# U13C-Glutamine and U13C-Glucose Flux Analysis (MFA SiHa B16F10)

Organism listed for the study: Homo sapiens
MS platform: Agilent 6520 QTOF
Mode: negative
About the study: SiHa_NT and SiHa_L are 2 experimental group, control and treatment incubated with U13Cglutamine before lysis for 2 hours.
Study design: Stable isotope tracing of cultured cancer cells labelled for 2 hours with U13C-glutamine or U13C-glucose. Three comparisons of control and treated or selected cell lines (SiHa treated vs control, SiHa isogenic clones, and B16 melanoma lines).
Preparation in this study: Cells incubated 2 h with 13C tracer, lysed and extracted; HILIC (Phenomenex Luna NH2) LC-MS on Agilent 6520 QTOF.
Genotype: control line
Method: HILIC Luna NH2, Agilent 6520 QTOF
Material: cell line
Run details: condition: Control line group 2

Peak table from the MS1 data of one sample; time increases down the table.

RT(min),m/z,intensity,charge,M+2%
18.52,198.913,1.3e3,-,-
18.54,316.880,1.2e3,-,-
18.54,168.965,1.2e3,-,-
18.55,332.868,1.9e3,-,-
18.55,285.050,1.6e3,-,-
18.57,248.874,1.6e3,-,-
18.57,271.100,1.5e3,-,-
18.57,397.870,1.4e3,-,-
18.59,440.876,1.5e3,-,-
18.60,195.939,1.4e3,-,-
18.60,475.302,1.2e3,-,-
18.62,276.885,1.3e3,-,-
18.65,212.914,2.2e3,-,-
18.65,188.938,1.9e3,-,-
18.65,285.046,1.7e3,-,-
18.65,238.902,1.4e3,-,-
18.67,272.883,2.2e3,-,-
18.70,478.088,1.3e3,-,-
18.70,275.105,1.3e3,-,-
18.70,220.067,1.2e3,-,-
18.72,462.115,2.2e3,-,-
18.72,440.871,1.9e3,-,-
18.72,414.857,1.7e3,-,-
18.75,219.564,3.2e3,-,-
18.75,260.915,1.4e3,-,-
18.77,412.824,1.7e3,-,-
18.77,285.097,1.5e3,-,-
18.79,253.022,2.8e3,-,-
18.79,150.943,1.6e3,-,-
18.80,285.050,1.7e3,-,-
18.80,374.855,1.6e3,-,-
18.80,192.951,1.4e3,-,-
18.82,254.960,3.5e3,-,-
18.82,354.859,1.6e3,-,-
18.82,236.871,1.2e3,-,-
18.82,198.959,1.1e3,-,-
18.84,397.866,1.8e3,-,-
18.84,249.021,1.2e3,-,-
18.85,348.853,1.3e3,-,-
18.87,272.886,2.2e3,-,-
18.90,308.839,1.4e3,-,-
18.92,416.271,1.6e3,-,-
18.95,174.062,2.3e3,-,-
18.95,312.899,2.0e3,-,-
18.97,330.899,1.7e3,-,-
18.99,247.051,1.4e3,-,-
18.99,447.277,1.2e3,-,-
19.00,312.894,1.8e3,-,-
19.00,358.881,1.7e3,-,-
19.00,193.049,1.5e3,-,-
19.00,433.295,1.4e3,-,-
19.00,260.919,1.3e3,-,-
19.00,198.957,1.2e3,-,-
19.00,316.886,1.2e3,-,-
19.04,408.013,1.9e3,-,-
19.04,288.912,1.4e3,-,-
19.04,316.881,1.4e3,-,-
19.05,192.952,1.3e3,-,-
19.05,308.836,1.2e3,-,-
19.07,272.883,2.6e3,-,-
19.07,314.875,2.0e3,-,-
19.07,314.924,1.4e3,-,-
19.07,325.023,1.2e3,-,-
19.09,208.936,1.2e3,-,-
19.10,220.890,2.6e3,-,-
19.10,192.069,1.3e3,-,-
19.12,270.932,2.4e3,-,-
19.12,354.852,1.6e3,-,-
19.12,453.020,1.2e3,-,-
19.14,196.911,2.8e3,-,-
19.14,196.995,2.0e3,-,-
19.14,195.035,1.5e3,-,-
19.15,137.938,2.8e3,-,-
19.15,193.053,1.5e3,-,-
19.15,276.883,1.5e3,-,-
19.15,372.866,1.5e3,-,-
19.15,195.939,1.4e3,-,-
19.15,683.266,1.2e3,-,-
19.17,247.049,1.4e3,-,-
19.17,325.028,1.2e3,-,-
19.19,272.886,2.3e3,-,-
19.19,332.871,1.8e3,-,-
19.20,174.059,1.8e3,-,-
19.20,490.796,1.3e3,2,-
19.22,374.849,1.9e3,-,-
19.22,353.858,1.5e3,-,-
19.22,150.946,1.5e3,-,-
19.22,276.880,1.2e3,-,-
19.24,233.043,2.3e3,-,-
19.24,318.889,1.5e3,-,-
19.24,168.965,1.2e3,-,-
19.25,412.827,3.1e3,-,-
19.25,271.882,1.5e3,-,-
19.29,212.913,2.5e3,-,-
19.29,211.916,1.3e3,-,-
19.30,276.883,1.4e3,-,-
19.32,330.901,1.7e3,-,-
19.32,264.010,1.3e3,-,-
19.34,174.061,2.6e3,-,-
19.34,271.095,1.5e3,-,-
